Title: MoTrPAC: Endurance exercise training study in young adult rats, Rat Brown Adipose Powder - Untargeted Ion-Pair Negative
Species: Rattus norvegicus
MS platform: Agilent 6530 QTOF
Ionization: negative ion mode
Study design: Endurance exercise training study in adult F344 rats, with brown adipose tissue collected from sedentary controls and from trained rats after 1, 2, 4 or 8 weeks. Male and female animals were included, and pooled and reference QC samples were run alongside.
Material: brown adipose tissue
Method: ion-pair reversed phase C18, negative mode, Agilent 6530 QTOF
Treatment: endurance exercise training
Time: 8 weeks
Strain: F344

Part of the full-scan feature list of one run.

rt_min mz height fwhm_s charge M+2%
4.31 132.923 3.1e3 7 - -
4.31 143.976 2.6e3 5 - -
4.31 318.983 2.1e3 6 - -
4.33 472.999 2.8e3 5 - -
4.34 229.998 3.4e3 11 - -
4.36 386.987 2.1e3 11 - -
4.39 216.854 3.2e3 12 - -
4.44 398.982 2.7e3 13 - -
4.46 429.950 3.1e3 14 - -
4.46 574.947 2.3e3 11 - -
4.49 365.135 4.2e3 9 1 -
4.49 480.985 2.5e3 9 - -
4.51 516.956 2.1e3 12 - -
4.53 325.010 2.1e3 9 - -
4.54 364.965 2.4e3 10 - -
4.56 373.026 2.8e3 9 - -
4.58 197.032 1.1e4 14 1 -
4.58 165.006 1.0e4 12 - -
4.58 335.050 6.2e3 7 1 -
4.58 266.947 5.4e3 9 - -
4.58 166.013 2.5e3 8 - -
4.59 461.023 2.1e3 10 - -
4.61 337.026 7.6e3 9 1 -
4.61 427.119 4.2e3 7 - -
4.61 370.077 2.9e3 7 - -
4.61 446.061 2.4e3 8 - -
4.61 464.035 2.4e3 9 - -
4.61 419.030 2.2e3 10 - -
4.61 354.082 2.2e3 6 - -
4.63 164.072 9.9e3 7 1 -
4.63 442.084 6.7e3 5 1 -
4.63 322.061 6.5e3 9 - -
4.63 246.075 4.0e3 8 - -
4.63 500.002 3.5e3 6 - -
4.63 445.092 3.2e3 6 - -
4.63 451.113 2.8e3 6 - -
4.63 422.036 2.7e3 12 - -
4.63 173.963 2.4e3 8 - -
4.63 569.091 2.1e3 6 - -
4.63 445.034 2.1e3 5 - -
4.63 566.084 2.1e3 5 - -
4.63 103.921 2.0e3 10 - -
4.64 351.133 5.0e3 7 - -
4.64 372.994 3.1e3 9 - -
4.64 509.123 3.0e3 7 - -
4.64 504.039 2.2e3 11 - -
4.64 524.088 2.1e3 6 - -
4.66 404.065 4.2e3 10 - -
4.66 340.034 3.7e3 9 1 -
4.72 398.982 2.9e3 45 - -
4.77 456.996 2.1e3 41 - -
4.79 474.968 2.7e3 43 - -
4.82 217.003 9.0e3 43 - -
4.82 234.976 7.2e3 45 - -
4.84 531.919 2.1e3 43 1 -
4.84 199.852 2.1e3 41 - -
4.84 422.998 2.0e3 15 - -
4.87 429.950 3.7e3 45 1 -
4.87 374.993 3.1e3 41 - -
4.87 498.983 2.4e3 19 - -
4.89 383.114 4.5e3 11 1 -
4.89 529.925 3.9e3 45 - -
4.89 511.951 2.6e3 41 - -
4.91 966.001 5.5e3 4 - -
4.92 141.017 5.6e3 41 - -
4.94 316.979 3.1e3 43 - -
4.97 365.919 8.1e3 42 - -
4.97 657.947 2.6e3 14 1 -
4.99 516.954 2.3e3 36 - -
4.99 585.072 2.1e3 10 - -
5.01 997.189 4.8e3 9 1 -
5.01 367.915 3.5e3 41 - -
5.01 601.039 2.3e3 9 - -
5.02 975.207 1.1e4 7 1 13
5.02 645.089 5.8e3 10 1 -
5.02 118.925 3.7e3 33 - -
5.02 603.041 3.5e3 12 1 -
5.02 392.965 3.2e3 45 - -
5.02 627.017 3.2e3 10 - -
5.02 1013.154 2.3e3 6 1 -
5.02 410.939 2.2e3 39 - -
5.04 447.922 4.1e3 45 1 -
5.04 660.054 4.0e3 12 - -
5.04 236.972 3.2e3 46 - -
5.04 600.034 2.6e3 10 - -
5.04 619.052 2.1e3 10 - -
5.11 913.187 3.7e3 6 1 28
5.11 492.945 2.3e3 33 - -
5.12 480.996 2.7e3 4 - -
5.12 477.992 2.5e3 8 - -
5.14 463.026 3.9e3 10 1 -
5.16 525.006 6.3e3 7 1 27
5.16 447.062 6.1e3 9 1 20
5.16 851.169 3.1e3 5 - -
5.17 435.965 2.3e3 44 - -
5.19 480.988 2.1e3 9 - -
5.21 189.957 2.5e3 52 - -
5.22 381.009 2.8e3 23 - -
5.22 415.979 2.2e3 16 - -
5.22 416.980 2.2e3 42 - -
5.22 449.917 2.1e3 41 - -
5.22 605.910 2.1e3 44 - -
5.24 491.965 2.3e3 36 - -
5.24 462.926 2.2e3 41 - -
5.26 249.978 5.2e3 48 - -
5.26 347.946 4.0e3 46 - -
5.27 679.194 6.6e3 6 1 -
5.27 455.995 2.5e3 44 - -
5.29 267.935 4.4e3 13 - -
5.29 299.006 3.5e3 44 - -
5.31 432.984 5.3e3 5 - -
5.31 415.062 4.6e3 5 - -
5.32 779.120 5.8e3 6 1 -
5.32 504.934 2.7e3 30 - -
5.32 801.100 2.1e3 5 - -
5.34 467.035 9.1e3 9 1 -
5.34 543.021 4.9e3 9 1 -
5.34 557.985 4.3e3 9 - -
5.34 913.095 2.6e3 8 1 -
5.34 593.949 2.3e3 17 - -
5.36 891.113 1.0e4 6 1 10
5.36 544.979 8.1e3 9 1 -
5.36 560.993 2.2e3 10 - -
5.37 687.072 4.3e3 4 - -
5.37 241.012 3.3e3 6 - -
5.37 422.932 3.1e3 36 - -
5.37 579.970 2.3e3 7 - -
5.39 250.973 2.6e3 8 - -
5.39 634.002 2.0e3 6 - -
5.41 293.048 3.9e3 5 - -
5.41 326.987 2.9e3 6 - -
5.41 247.964 2.8e3 8 - -
5.41 216.854 2.8e3 24 - -
5.41 293.017 2.2e3 10 - -
5.41 323.978 2.1e3 7 - -
5.41 603.073 2.1e3 6 - -
5.42 345.960 2.5e3 8 - -
5.42 375.022 2.5e3 9 - -
5.46 431.055 6.5e3 6 - -
5.46 483.968 2.4e3 6 - -
5.47 461.988 5.2e3 5 - -
5.47 645.051 4.0e3 5 - -
5.47 874.040 3.5e3 4 - -
5.47 385.971 3.3e3 6 - -
5.47 467.975 2.7e3 10 1 -
5.47 412.956 2.6e3 6 - -
5.47 453.010 2.2e3 6 - -
5.47 403.981 2.2e3 8 - -
5.49 843.111 1.2e4 5 1 -
5.49 355.041 7.6e3 6 1 -
5.49 599.996 7.1e3 5 1 -
5.49 747.048 5.2e3 4 - -
5.49 445.992 5.2e3 6 - -
5.49 388.979 4.9e3 7 - -
5.49 102.976 4.7e3 8 - -
5.49 431.026 4.7e3 5 - -
5.49 371.006 4.2e3 7 - -
5.49 865.094 3.1e3 4 - -
5.49 859.077 2.7e3 4 - -
5.49 390.973 2.6e3 6 - -
5.49 668.992 2.6e3 5 - -
5.49 494.983 2.5e3 4 - -
5.49 370.968 2.3e3 4 - -
5.49 1043.075 2.1e3 4 - -
5.51 473.003 1.0e4 5 1 -
5.51 442.074 3.6e3 6 - -
5.51 258.979 2.3e3 5 - -
5.51 769.031 2.1e3 5 - -
5.52 433.177 3.2e3 5 - -
5.52 362.292 2.9e3 6 - -
5.52 318.999 2.8e3 8 - -
5.54 214.989 3.9e3 6 - -
5.59 291.989 8.9e3 86 1 -
5.59 251.974 3.6e3 6 - -
5.59 299.005 3.0e3 9 - -
5.61 118.925 3.1e3 9 - -
5.61 232.976 2.7e3 10 - -
5.61 324.094 2.4e3 6 - -
5.64 130.945 7.6e3 11 - -
5.64 481.954 5.2e3 6 - -
5.64 464.034 4.8e3 5 - -
5.64 557.014 4.3e3 5 - -
5.64 554.985 3.9e3 5 1 -
5.64 509.966 3.2e3 6 - -
5.64 483.955 2.9e3 4 - -
5.64 611.988 2.4e3 6 - -
5.64 636.986 2.4e3 4 - -
5.64 639.017 2.3e3 5 - -
5.64 540.018 2.1e3 5 - -
5.66 302.066 1.1e4 5 - -
5.66 141.017 9.7e3 6 - -
5.66 668.101 8.7e3 5 1 -
5.66 521.046 8.4e3 6 1 -
5.66 475.010 7.7e3 6 1 15
5.66 132.924 6.3e3 9 - -
5.66 397.032 5.6e3 5 1 -
5.66 135.030 5.1e3 6 - -
5.66 584.102 4.6e3 5 1 -
5.66 466.051 4.4e3 5 - -
5.66 597.033 4.1e3 6 - -
5.66 359.013 4.0e3 5 - -
5.66 99.926 3.9e3 15 - -
5.66 481.030 3.9e3 5 - -
5.66 762.059 3.6e3 4 - -
5.66 434.993 3.5e3 6 - -
5.66 424.079 3.4e3 6 - -
5.66 671.108 3.4e3 4 - -
5.66 437.047 3.4e3 6 - -
5.66 304.064 3.2e3 5 - -
5.66 563.036 2.7e3 5 - -
5.66 686.024 2.6e3 5 - -
5.66 124.008 2.6e3 6 - -
5.66 552.984 2.6e3 7 - -
5.66 615.003 2.5e3 5 - -
5.66 414.998 2.5e3 4 - -
5.66 425.026 2.4e3 4 - -
5.66 510.973 2.2e3 5 - -
5.66 263.994 2.1e3 33 - -
5.66 455.037 2.0e3 4 - -
5.67 380.030 1.0e4 6 - -
5.67 366.015 8.8e3 5 1 -
5.67 312.095 4.9e3 5 - -
5.67 349.012 4.9e3 5 1 -
5.67 744.087 4.1e3 5 - -
5.67 669.017 3.9e3 5 - -
5.67 115.921 3.8e3 7 - -
5.67 782.094 3.1e3 4 1 -
5.67 100.934 2.6e3 11 - -
5.67 348.092 2.4e3 5 - -
5.67 479.954 2.4e3 6 - -
5.67 509.032 2.3e3 4 - -
5.67 462.034 2.2e3 6 - -
5.67 146.046 2.2e3 7 - -
5.69 493.017 1.0e4 6 1 9
5.69 496.025 6.4e3 6 1 -
5.69 593.031 4.2e3 5 1 -
5.69 525.043 3.2e3 7 1 -
5.69 575.020 2.8e3 6 1 -
5.71 112.989 6.8e3 8 - -
5.71 593.951 2.1e3 5 - -
5.72 449.974 6.5e3 5 - -
5.72 303.953 5.6e3 10 - -
5.72 363.974 5.0e3 8 - -
5.72 175.024 3.8e3 6 - -
5.72 499.951 3.1e3 5 - -
5.72 145.015 3.0e3 9 - -
5.72 445.979 2.2e3 7 - -
5.72 308.988 2.1e3 5 - -
5.74 99.010 7.8e3 7 - -
5.74 417.948 7.0e3 5 1 -
5.74 369.008 4.5e3 5 - -
5.74 399.939 3.4e3 7 - -
5.74 111.010 3.0e3 9 - -
5.74 365.037 2.8e3 6 - -
5.74 331.000 2.5e3 7 - -
5.76 129.020 1.1e4 14 - -
5.76 317.968 2.1e3 7 - -
5.79 310.204 1.1e4 5 1 -
5.79 59.015 1.1e4 9 - -
5.79 453.970 3.1e3 5 - -
5.81 87.010 7.0e3 9 - -
5.81 57.036 3.3e3 14 - -
5.81 471.106 2.4e3 8 - -
5.81 518.137 2.1e3 4 - -
5.82 308.100 9.9e3 7 - -
5.82 554.150 5.5e3 5 - -
5.82 437.072 4.9e3 5 - -
5.82 500.126 4.3e3 5 1 -
5.84 491.095 7.2e3 4 - -
5.84 316.034 6.0e3 6 - -
5.84 102.977 5.0e3 5 - -
5.84 344.970 3.8e3 4 - -
5.84 483.980 3.4e3 6 - -
5.84 455.081 3.1e3 4 - -
5.84 185.014 2.2e3 4 - -
5.84 591.180 2.1e3 4 - -
5.86 147.031 1.1e4 10 1 -
5.86 465.970 9.9e3 5 1 -
5.86 419.965 9.2e3 5 1 -
5.86 437.976 9.1e3 4 - -
5.86 346.298 7.9e3 4 - -
5.86 103.005 7.3e3 5 - -
5.86 447.962 6.5e3 8 1 -
5.86 355.053 5.7e3 4 - -
5.86 383.048 5.6e3 7 1 -
5.86 401.059 4.7e3 8 - -
5.87 447.958 6.1e3 9 1 -
5.87 101.025 4.6e3 10 - -
5.87 391.971 4.0e3 9 1 -
5.87 759.725 3.7e3 4 - -
5.87 384.254 3.0e3 3 - -
5.87 406.075 2.8e3 7 - -
5.87 119.036 2.3e3 10 - -
5.87 343.022 2.0e3 5 - -
5.89 639.765 5.2e3 6 - -
5.89 582.068 4.8e3 9 - -
5.89 618.162 4.3e3 3 - -
5.89 541.790 4.1e3 6 - -
5.89 716.138 3.4e3 3 - -
5.89 800.004 3.0e3 8 - -
5.89 836.099 2.8e3 4 - -
5.89 443.816 2.2e3 8 - -
5.91 611.145 3.2e3 17 - -
5.92 428.848 8.2e3 11 - -
5.92 586.854 4.9e3 6 - -
5.92 680.045 2.6e3 8 - -
5.92 1037.930 2.2e3 7 1 -
5.92 706.814 2.1e3 5 - -
5.94 510.859 6.3e3 7 - -
5.94 322.826 3.3e3 8 - -
5.94 608.835 2.8e3 7 - -
5.94 448.817 2.7e3 8 - -
5.94 560.140 2.2e3 4 - -
5.96 488.878 9.4e3 8 - -
5.96 728.794 9.2e3 7 - -
5.96 446.820 6.5e3 8 - -
5.96 544.797 5.0e3 8 - -
5.96 860.708 4.7e3 7 - -
5.96 826.771 4.1e3 6 - -
5.96 642.773 3.9e3 7 - -
5.96 198.918 3.4e3 11 - -
5.96 320.826 3.1e3 7 - -
5.96 946.727 2.7e3 6 - -
5.96 546.793 2.3e3 9 - -
5.96 862.706 2.1e3 7 - -
5.96 330.874 2.0e3 13 - -
5.97 646.783 7.8e3 9 - -
5.97 434.864 7.5e3 10 - -
5.97 750.776 6.6e3 8 - -
5.97 762.733 6.3e3 7 - -
5.97 848.753 5.1e3 7 - -
5.97 1017.968 4.6e3 7 1 -
5.97 664.755 4.6e3 9 - -
5.97 962.696 4.1e3 7 - -
5.97 882.689 3.6e3 6 - -
5.97 980.667 3.6e3 5 - -
5.97 764.729 3.3e3 7 - -
5.97 956.677 3.3e3 10 - -
5.97 884.688 2.2e3 7 - -
5.97 566.778 2.2e3 9 - -
5.97 974.651 2.2e3 9 - -
5.97 296.895 2.1e3 9 - -
5.97 420.804 2.1e3 7 - -
5.97 1060.669 2.1e3 4 - -
5.97 666.752 2.1e3 6 - -
5.99 548.808 3.4e3 11 - -
5.99 336.888 3.3e3 11 - -
6.02 864.719 6.6e3 8 - -
6.02 652.799 4.6e3 9 - -
6.02 388.065 3.0e3 4 - -
6.02 766.741 2.7e3 10 - -
6.04 132.901 7.8e3 15 - -
6.04 137.892 6.9e3 17 - -
6.04 456.011 6.9e3 17 - -
6.04 458.008 4.8e3 16 1 -
6.04 554.823 2.5e3 6 - -
6.04 290.089 2.3e3 5 - -
6.04 668.765 2.1e3 10 - -
6.07 153.869 4.0e3 18 - -
6.09 399.948 8.8e3 15 - -
6.09 402.947 2.6e3 15 - -
6.09 457.013 2.5e3 17 - -
6.12 155.866 3.2e3 17 - -
6.14 70.947 8.8e3 18 - -
6.14 957.969 5.2e3 21 1 -
6.14 438.941 2.3e3 16 - -
6.16 99.926 3.0e3 16 - -
6.16 270.797 2.4e3 14 - -
6.16 272.794 2.1e3 11 - -
6.17 401.946 6.0e3 15 - -
6.19 400.949 3.5e3 13 - -
6.21 72.943 5.7e3 17 - -
6.22 436.944 3.4e3 15 - -
6.30 217.003 3.4e3 4 - -
6.32 259.023 1.0e4 9 1 -
6.32 439.096 2.5e3 4 1 -
6.32 247.014 2.4e3 3 - -
6.32 359.026 2.1e3 3 - -
6.34 519.052 8.1e3 7 1 -
6.34 371.036 4.6e3 5 - -
6.34 541.034 2.4e3 6 1 -
6.35 477.033 2.2e3 8 - -
6.37 1010.027 1.0e4 8 1 -
6.40 406.316 3.3e3 10 1 -
6.42 370.224 2.2e3 8 - -
6.44 128.035 7.4e3 7 1 -
6.44 313.052 7.1e3 6 1 -
6.44 346.048 3.8e3 6 - -
6.44 437.021 2.7e3 9 - -
6.45 277.024 6.1e3 7 - -
6.45 389.037 5.1e3 7 1 -
6.45 240.049 4.7e3 6 - -
6.45 346.991 4.5e3 10 - -
6.45 425.068 3.4e3 6 - -
6.45 531.062 3.2e3 9 - -
6.45 458.059 2.7e3 5 - -
6.45 471.039 2.5e3 5 - -
6.45 501.051 2.2e3 6 - -
6.47 426.995 2.8e3 7 - -
6.47 314.981 2.3e3 9 - -
